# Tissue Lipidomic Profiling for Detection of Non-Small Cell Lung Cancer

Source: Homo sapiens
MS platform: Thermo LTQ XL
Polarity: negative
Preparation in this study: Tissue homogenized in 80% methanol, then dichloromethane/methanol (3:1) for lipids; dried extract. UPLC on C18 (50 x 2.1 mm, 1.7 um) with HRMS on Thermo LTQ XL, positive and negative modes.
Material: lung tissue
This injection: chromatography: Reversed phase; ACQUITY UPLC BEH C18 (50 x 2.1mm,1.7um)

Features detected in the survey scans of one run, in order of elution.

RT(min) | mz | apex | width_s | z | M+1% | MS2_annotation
8.64 | 112.9842 | 3.3e6 | 9 | - | - |
8.68 | 749.5341 | 6.5e6 | 24 | - | - |
8.70 | 840.6128 | 7.1e5 | 24 | 1 | 58 |
8.72 | 736.5294 | 3.0e6 | 29 | 1 | 50 |
8.76 | 777.6109 | 7.4e5 | 23 | 1 | 46 |
8.86 | 775.5502 | 2.6e7 | 36 | 1 | 47 |
8.86 | 716.5243 | 1.0e7 | 25 | 1 | 45 |
8.86 | 762.5663 | 3.8e6 | 24 | 1 | 47 |
8.87 | 792.5537 | 9.5e5 | 22 | 1 | 59 |
8.87 | 596.5264 | 9.0e5 | 18 | 1 | 36 |
8.93 | 766.5402 | 3.2e7 | 22 | 1 | 48 |
9.01 | 889.5817 | 7.3e5 | 37 | 1 | 53 |
9.03 | 788.5466 | 1.0e8 | 37 | 1 | 46 |
9.03 | 856.6077 | 3.2e6 | 23 | - | - |
9.05 | 792.5803 | 1.2e6 | 18 | 1 | 56 |
9.05 | 838.5981 | 8.7e5 | 22 | 1 | 59 |
9.10 | 857.6110 | 1.8e6 | 21 | - | - |
9.16 | 814.5613 | 3.0e6 | 48 | 1 | 50 |
9.18 | 818.5924 | 1.3e6 | 21 | 1 | 52 |
9.20 | 774.5446 | 5.2e6 | 21 | - | - |
9.24 | 765.5850 | 2.1e6 | 25 | - | - |
9.30 | 742.5401 | 2.1e7 | 20 | 1 | 45 |
9.30 | 764.5817 | 4.9e6 | 24 | - | - |
9.32 | 802.5611 | 2.0e6 | 37 | 1 | 47 |
9.39 | 790.5974 | 5.1e6 | 25 | 1 | 51 |
9.39 | 930.6600 | 1.8e6 | 21 | 1 | 57 |
9.43 | 381.0845 | 7.1e5 | 75 | - | - |
9.45 | 840.6136 | 2.2e6 | 18 | 1 | 51 |
9.47 | 191.0190 | 1.1e7 | 115 | 1 | 7 |
9.66 | 112.9842 | 3.2e6 | 34 | - | - |
9.68 | 882.6203 | 1.0e6 | 32 | 1 | 57 |
9.76 | 173.0082 | 2.3e6 | 383 | - | - |
9.82 | 792.5537 | 1.1e6 | 28 | 1 | 50 |
9.87 | 816.6130 | 9.4e5 | 46 | 1 | 54 |
9.91 | 769.5588 | 2.0e6 | 25 | 1 | 25 |
9.93 | 674.5136 | 1.3e6 | 30 | 1 | 50 |
9.97 | 768.5552 | 3.7e6 | 29 | - | - |
10.01 | 932.6242 | 1.1e6 | 48 | 1 | 60 |
10.03 | 750.5461 | 7.1e7 | 24 | 1 | 47 |
10.03 | 1092.6619 | 7.3e5 | 25 | 1 | 67 |
10.05 | 700.5298 | 3.0e7 | 22 | 1 | 43 |
10.05 | 777.5643 | 3.4e6 | 31 | - | - |
10.07 | 730.5392 | 8.2e5 | 16 | 1 | 46 |
10.09 | 776.4548 | 6.9e5 | 21 | 2 | 49 |
10.14 | 610.5421 | 8.4e6 | 17 | 1 | 43 |
10.14 | 775.9522 | 9.1e5 | 18 | - | - |
10.14 | 126.9037 | 8.9e5 | 125 | - | - |
10.18 | 627.5324 | 2.7e6 | 18 | 1 | 42 |
10.20 | 600.5135 | 1.7e6 | 21 | 1 | 45 |
10.22 | 772.5505 | 2.1e6 | 22 | 1 | 38 |
10.30 | 806.5924 | 1.3e7 | 23 | 1 | 49 |
10.30 | 112.9842 | 4.2e6 | 13 | - | - |
10.36 | 678.5297 | 2.3e6 | 31 | 1 | 42 |
10.36 | 840.5758 | 9.6e5 | 38 | 1 | 49 |
10.37 | 803.6289 | 7.7e6 | 25 | 1 | 48 |
10.39 | 636.5579 | 1.0e6 | 29 | 1 | 44 |
10.41 | 726.5451 | 7.5e6 | 37 | 1 | 46 |
10.41 | 704.5455 | 8.4e5 | 21 | 1 | 40 |
10.45 | 832.6085 | 2.3e7 | 25 | 1 | 52 |
10.45 | 112.9842 | 4.7e6 | 16 | - | - |
10.47 | 764.5571 | 8.1e5 | 21 | 1 | 49 |
10.49 | 774.5690 | 1.3e6 | 17 | - | - |
10.53 | 855.6604 | 1.1e7 | 28 | 1 | 53 |
10.55 | 794.5711 | 5.2e6 | 21 | 1 | 50 |
10.57 | 829.6446 | 2.7e6 | 27 | 1 | 54 |
10.70 | 112.9842 | 4.8e6 | 10 | - | - |
10.70 | 858.6241 | 7.9e5 | 48 | 1 | 57 |
10.78 | 112.9842 | 4.7e6 | 3 | - | - |
10.95 | 112.9842 | 5.7e6 | 16 | - | - |
10.95 | 609.5581 | 8.7e5 | 24 | 1 | 32 |
10.99 | 126.9037 | 6.7e5 | 40 | - | - |
11.15 | 112.9842 | 5.4e6 | 6 | - | - |
11.17 | 714.5451 | 7.7e5 | 30 | 1 | 46 |
11.25 | 612.5579 | 7.2e5 | 26 | 1 | 41 |
11.25 | 770.5711 | 7.1e5 | 57 | - | - |
11.26 | 744.5565 | 2.3e7 | 28 | 1 | 45 |
11.44 | 842.5925 | 4.1e6 | 33 | 1 | 52 |
11.48 | 126.9037 | 7.5e5 | 10 | - | - |
11.52 | 843.6609 | 8.1e5 | 52 | 1 | 56 |
11.56 | 816.5770 | 5.0e6 | 34 | 1 | 49 |
11.62 | 857.6751 | 7.7e5 | 29 | - | - |
11.65 | 217.0479 | 1.2e6 | 89 | - | - |
11.67 | 875.6867 | 1.3e6 | 31 | 1 | 60 |
11.69 | 817.6436 | 6.7e5 | 26 | 1 | 50 |
11.79 | 778.5772 | 8.0e6 | 29 | 1 | 52 |
11.81 | 112.9842 | 4.3e6 | 31 | - | - |
11.95 | 661.5574 | 2.1e6 | 33 | 1 | 52 |
11.95 | 792.6132 | 1.2e6 | 28 | 1 | 48 |
12.28 | 279.0892 | 1.1e6 | 50 | - | - |
12.32 | 371.1366 | 2.9e6 | 48 | - | - |
12.34 | 370.1403 | 7.7e5 | 48 | - | - |
12.40 | 404.1047 | 2.1e6 | 47 | 1 | 16 |
12.40 | 377.0857 | 1.4e6 | 48 | 1 | 14 |
12.50 | 455.1020 | 7.3e5 | 60 | 1 | 18 |
12.54 | 702.5451 | 1.1e6 | 30 | - | - | C39H78NO7P [M-H]-
12.72 | 1070.6775 | 7.8e5 | 25 | - | - |
12.73 | 728.5609 | 8.4e6 | 55 | 1 | 45 |
12.88 | 295.0646 | 2.5e6 | 64 | 1 | 10 |
12.94 | 112.9842 | 6.7e6 | 72 | - | - |
13.00 | 910.6399 | 7.7e5 | 26 | 1 | 53 |
13.19 | 1183.8008 | 7.0e5 | 27 | - | - |
13.21 | 706.5609 | 4.1e6 | 14 | 1 | 45 |
13.24 | 830.5916 | 1.5e6 | 25 | - | - |
13.26 | 754.5761 | 2.7e6 | 19 | 1 | 54 |
13.26 | 730.5736 | 2.2e6 | 18 | 1 | 43 |
13.26 | 1016.7264 | 1.6e6 | 18 | 1 | 56 |
13.26 | 628.5446 | 1.2e6 | 19 | 1 | 48 |
13.28 | 758.5923 | 1.0e7 | 14 | 1 | 51 |
13.28 | 638.5734 | 7.4e6 | 18 | 1 | 47 |
13.30 | 776.9601 | 1.8e6 | 30 | 2 | 86 |
13.30 | 834.6233 | 9.4e5 | 23 | 1 | 53 |
13.32 | 831.6609 | 5.3e7 | 18 | 1 | 53 |
13.32 | 690.6051 | 3.1e7 | 13 | 1 | 49 |
13.32 | 744.5555 | 3.6e6 | 25 | 1 | 48 |
13.32 | 655.5636 | 1.7e6 | 21 | - | - |
13.32 | 771.6365 | 1.1e6 | 16 | 1 | 48 |
13.32 | 860.6399 | 6.6e5 | 17 | 1 | 55 |
13.34 | 857.6768 | 6.7e7 | 27 | 1 | 54 |
13.34 | 788.5452 | 7.6e6 | 44 | 1 | 49 |
13.34 | 707.5948 | 4.8e6 | 16 | 1 | 41 |
13.34 | 680.5759 | 4.0e6 | 12 | - | - |
13.34 | 681.5793 | 3.0e6 | 13 | 1 | 49 |
13.34 | 883.6917 | 2.8e6 | 15 | 1 | 55 |
13.34 | 797.6523 | 1.1e6 | 25 | 1 | 53 |
13.34 | 868.6076 | 7.3e5 | 34 | 1 | 63 |
13.36 | 664.5893 | 9.9e6 | 12 | 1 | 46 |
13.36 | 732.5768 | 2.7e6 | 12 | 1 | 45 |
13.36 | 654.5602 | 1.3e6 | 11 | - | - |
13.36 | 843.5955 | 1.0e6 | 36 | - | - |
13.36 | 990.7102 | 6.8e5 | 15 | 1 | 65 |
13.38 | 816.5765 | 2.4e6 | 36 | 1 | 49 |
13.38 | 769.6235 | 1.4e6 | 9 | 1 | 46 |
13.38 | 700.5293 | 8.7e5 | 48 | - | - |
13.38 | 885.5503 | 6.9e5 | 32 | 1 | 56 |
13.40 | 925.6633 | 7.4e5 | 38 | 1 | 62 |
13.42 | 112.9842 | 3.0e6 | 25 | - | - |
13.42 | 842.5920 | 1.8e6 | 37 | - | - |
13.42 | 775.5498 | 9.8e5 | 36 | 1 | 77 |
13.45 | 780.5913 | 2.7e6 | 23 | 1 | 48 |
13.45 | 750.5448 | 2.4e6 | 46 | 1 | 49 |
13.45 | 766.5400 | 6.7e5 | 34 | 1 | 54 |
13.47 | 854.6732 | 4.4e6 | 10 | 1 | 56 |
13.47 | 798.6025 | 2.0e6 | 14 | 1 | 58 |
13.49 | 772.5865 | 3.8e6 | 10 | 1 | 48 |
13.49 | 818.5887 | 6.9e5 | 14 | 1 | 47 |
13.51 | 859.6853 | 1.5e7 | 27 | 1 | 47 |
13.51 | 870.6236 | 9.2e6 | 12 | 1 | 51 |
13.51 | 828.6576 | 4.7e6 | 9 | 1 | 49 |
13.51 | 822.6022 | 1.5e6 | 9 | 1 | 45 |
13.51 | 637.5892 | 7.1e5 | 10 | - | - |
13.53 | 832.6064 | 9.8e5 | 22 | 1 | 48 |
13.55 | 844.6083 | 3.8e7 | 11 | 1 | 52 |
13.55 | 834.6787 | 3.8e6 | 8 | 1 | 27 |
13.55 | 640.5891 | 1.2e6 | 10 | 1 | 46 |
13.55 | 217.0479 | 7.3e5 | 29 | 1 | 9 |
13.57 | 871.6918 | 5.2e6 | 10 | 1 | 56 |
13.57 | 896.6389 | 1.6e6 | 9 | 1 | 56 |
13.58 | 692.6197 | 4.5e6 | 10 | 1 | 46 |
13.58 | 710.6319 | 2.8e6 | 9 | 1 | 49 |
13.58 | 894.6230 | 8.1e5 | 10 | 1 | 52 |
13.60 | 845.6764 | 2.8e7 | 10 | 1 | 52 |
13.60 | 778.6178 | 7.4e5 | 9 | 1 | 42 |
13.62 | 877.7020 | 2.5e6 | 10 | 1 | 51 |
13.62 | 652.5890 | 2.3e6 | 8 | 1 | 38 |
13.62 | 704.6204 | 7.8e5 | 8 | 1 | 39 |
13.66 | 678.6048 | 4.1e6 | 14 | 1 | 48 |
13.66 | 922.6931 | 9.1e5 | 10 | 1 | 60 |
13.66 | 684.6156 | 7.7e5 | 11 | 1 | 45 |
13.66 | 820.6447 | 7.5e5 | 8 | 1 | 41 |
13.66 | 746.5930 | 7.2e5 | 10 | 1 | 45 |
13.68 | 896.6768 | 1.1e6 | 9 | 1 | 60 |
13.71 | 875.6866 | 1.7e6 | 12 | 1 | 56 |
13.71 | 832.6184 | 1.5e6 | 9 | 1 | 60 |
13.73 | 191.0189 | 3.9e6 | 26 | 1 | 6 |
13.73 | 898.6902 | 8.6e5 | 9 | 1 | 56 |
13.75 | 756.5919 | 5.2e6 | 11 | 1 | 50 |
13.75 | 806.6085 | 2.5e6 | 11 | 1 | 56 |
13.75 | 730.5759 | 1.6e6 | 9 | 1 | 45 |
13.75 | 645.5622 | 6.8e5 | 7 | 1 | 46 |
13.77 | 1180.7954 | 6.7e6 | 7 | 1 | 66 |
13.77 | 782.6077 | 2.5e6 | 12 | 1 | 48 |
13.77 | 842.6732 | 2.0e6 | 8 | 1 | 55 |
13.79 | 874.7018 | 1.0e6 | 8 | - | - |
13.81 | 885.7070 | 6.6e6 | 9 | 1 | 62 |
13.81 | 858.6241 | 2.1e6 | 8 | 1 | 52 |
13.81 | 808.6229 | 1.5e6 | 12 | 1 | 58 |
13.83 | 709.6105 | 5.6e6 | 14 | 1 | 44 |
13.83 | 774.5263 | 1.3e6 | 8 | - | - |
13.86 | 692.6211 | 1.3e8 | 11 | 1 | 47 |
13.86 | 682.5916 | 6.2e6 | 13 | 1 | 68 |
13.86 | 646.6137 | 2.0e6 | 10 | 1 | 55 |
13.86 | 731.6299 | 9.7e5 | 9 | 1 | 46 |
13.88 | 859.6925 | 1.4e8 | 11 | 1 | 54 |
13.88 | 760.6077 | 2.3e7 | 10 | 1 | 51 |
13.88 | 799.6678 | 2.2e6 | 13 | 1 | 65 |
13.88 | 927.6787 | 1.9e6 | 17 | - | - |
13.88 | 1018.7422 | 1.6e6 | 11 | 1 | 56 |
13.90 | 666.6050 | 5.1e7 | 10 | 1 | 47 |
13.90 | 112.9841 | 3.5e6 | 8 | - | - |
13.90 | 718.6362 | 3.2e6 | 10 | 1 | 49 |
13.90 | 656.5757 | 2.7e6 | 10 | 1 | 45 |
13.90 | 620.5983 | 1.1e6 | 7 | 1 | 44 |
13.92 | 734.5920 | 9.5e6 | 10 | 1 | 53 |
13.92 | 872.6824 | 1.2e6 | 13 | 1 | 59 |
13.94 | 928.6829 | 1.3e6 | 16 | - | - |
13.94 | 826.6335 | 1.1e6 | 16 | 1 | 48 |
13.94 | 849.6628 | 9.9e5 | 14 | - | - |
13.94 | 698.6302 | 8.2e5 | 9 | 1 | 45 |
13.96 | 112.9841 | 3.7e6 | 15 | - | - |
13.96 | 771.6392 | 1.1e6 | 9 | 1 | 49 |
14.00 | 800.6180 | 2.8e6 | 9 | 1 | 51 |
14.02 | 872.6394 | 1.9e7 | 11 | 1 | 56 |
14.02 | 856.6891 | 7.7e6 | 8 | - | - |
14.04 | 695.6395 | 6.5e6 | 9 | 1 | 22 |
14.07 | 862.7090 | 6.3e6 | 11 | 1 | 28 |
14.09 | 669.6241 | 2.3e6 | 9 | 1 | 22 |
14.11 | 706.6362 | 2.6e6 | 13 | 1 | 49 |
14.13 | 873.7079 | 5.5e6 | 9 | 1 | 52 |
14.15 | 748.6075 | 1.4e6 | 9 | 1 | 49 |
14.15 | 848.6764 | 7.1e5 | 8 | - | - |
14.17 | 680.6207 | 1.6e7 | 9 | 1 | 48 |
14.17 | 712.6482 | 1.6e6 | 9 | 1 | 45 |
14.17 | 697.6110 | 1.2e6 | 11 | 1 | 43 |
14.17 | 670.5915 | 9.4e5 | 11 | 1 | 49 |
14.19 | 191.0189 | 2.3e6 | 31 | 1 | 8 |
14.19 | 126.9037 | 1.9e6 | 21 | - | - |
14.19 | 784.6231 | 1.8e6 | 11 | 1 | 54 |
14.19 | 710.6287 | 6.6e5 | 14 | - | - |
14.21 | 810.6387 | 1.9e6 | 10 | 1 | 54 |
14.21 | 758.6078 | 6.6e5 | 10 | 1 | 42 |
14.25 | 112.9842 | 4.5e6 | 8 | - | - |
14.25 | 279.0891 | 9.0e5 | 58 | 1 | 13 |
14.28 | 678.6411 | 9.6e5 | 10 | 1 | 47 |
14.34 | 720.6517 | 4.6e6 | 10 | 1 | 55 |
14.35 | 887.7228 | 4.5e6 | 10 | 1 | 60 |
14.37 | 694.6368 | 1.3e8 | 8 | 1 | 45 |
14.37 | 684.6074 | 8.4e6 | 10 | 1 | 48 |
14.37 | 762.6233 | 7.8e6 | 13 | 1 | 50 |
14.37 | 711.6262 | 6.4e6 | 13 | 1 | 48 |
14.37 | 648.6290 | 2.0e6 | 9 | 1 | 39 |
14.37 | 983.7329 | 8.6e5 | 7 | 1 | 58 |
14.39 | 776.5427 | 3.5e6 | 12 | 1 | 49 |
14.39 | 1009.7486 | 2.1e6 | 8 | 1 | 68 |
14.41 | 1035.7640 | 9.5e5 | 12 | 1 | 77 |
14.43 | 828.6492 | 3.1e6 | 10 | 1 | 50 |
14.43 | 960.7438 | 1.2e6 | 10 | 1 | 57 |
14.43 | 1135.8323 | 1.0e6 | 10 | 1 | 81 |
14.55 | 697.6552 | 4.2e6 | 8 | 1 | 23 |
14.55 | 764.6343 | 1.2e6 | 19 | 1 | 52 |
14.59 | 708.6518 | 3.1e6 | 9 | 1 | 46 |
14.59 | 812.6544 | 9.4e5 | 9 | 1 | 60 |
14.59 | 838.6688 | 6.6e5 | 9 | 1 | 52 |
14.69 | 1011.7647 | 1.2e6 | 10 | 1 | 73 |
14.69 | 985.7488 | 6.8e5 | 9 | 1 | 60 |
14.71 | 1137.8482 | 1.5e6 | 10 | 1 | 77 |
14.71 | 1037.7802 | 7.9e5 | 9 | 1 | 66 |
14.71 | 680.6566 | 6.7e5 | 9 | 1 | 42 |
14.82 | 722.6676 | 2.4e6 | 8 | 1 | 52 |
14.82 | 988.7752 | 8.9e5 | 13 | 1 | 66 |
14.88 | 371.1366 | 5.1e6 | 33 | 1 | 14 |
14.88 | 370.1403 | 1.3e6 | 34 | - | - |
14.92 | 295.0646 | 2.6e6 | 18 | 1 | 8 |
14.96 | 377.0857 | 4.4e6 | 34 | 1 | 15 |
14.96 | 404.1046 | 2.9e6 | 30 | 1 | 13 |
15.01 | 1013.7801 | 7.7e5 | 8 | 1 | 58 |
15.21 | 1168.8906 | 1.1e6 | 8 | 1 | 79 |
15.23 | 191.0190 | 1.3e6 | 36 | 1 | 7 |
15.65 | 126.9037 | 4.4e6 | 37 | - | - |
15.71 | 126.9037 | 4.8e6 | 3 | - | - |
15.71 | 279.0892 | 7.1e5 | 50 | - | - |
15.73 | 531.1738 | 1.9e6 | 14 | 1 | 25 |
15.73 | 470.0247 | 1.1e6 | 22 | 1 | 24 |
15.73 | 481.1233 | 6.6e5 | 16 | 1 | 18 |
15.80 | 134.8934 | 6.7e5 | 31 | - | - |
16.07 | 112.9842 | 1.3e7 | 58 | - | - |
16.07 | 371.1367 | 1.1e7 | 34 | 1 | 15 |
16.07 | 370.1403 | 2.7e6 | 34 | - | - |
16.07 | 128.0089 | 1.1e6 | 124 | - | - |
16.86 | 112.9842 | 1.3e7 | 26 | - | - |
17.34 | 115.9193 | 7.3e5 | 5 | - | - |
17.40 | 112.9842 | 1.4e7 | 10 | - | - |
17.46 | 112.9842 | 1.4e7 | 5 | - | - |
17.56 | 115.9193 | 7.8e5 | 32 | - | - |
17.58 | 112.9842 | 1.4e7 | 9 | - | - |
17.65 | 158.9744 | 1.4e6 | 74 | - | - |
17.77 | 112.9842 | 1.5e7 | 15 | - | - |
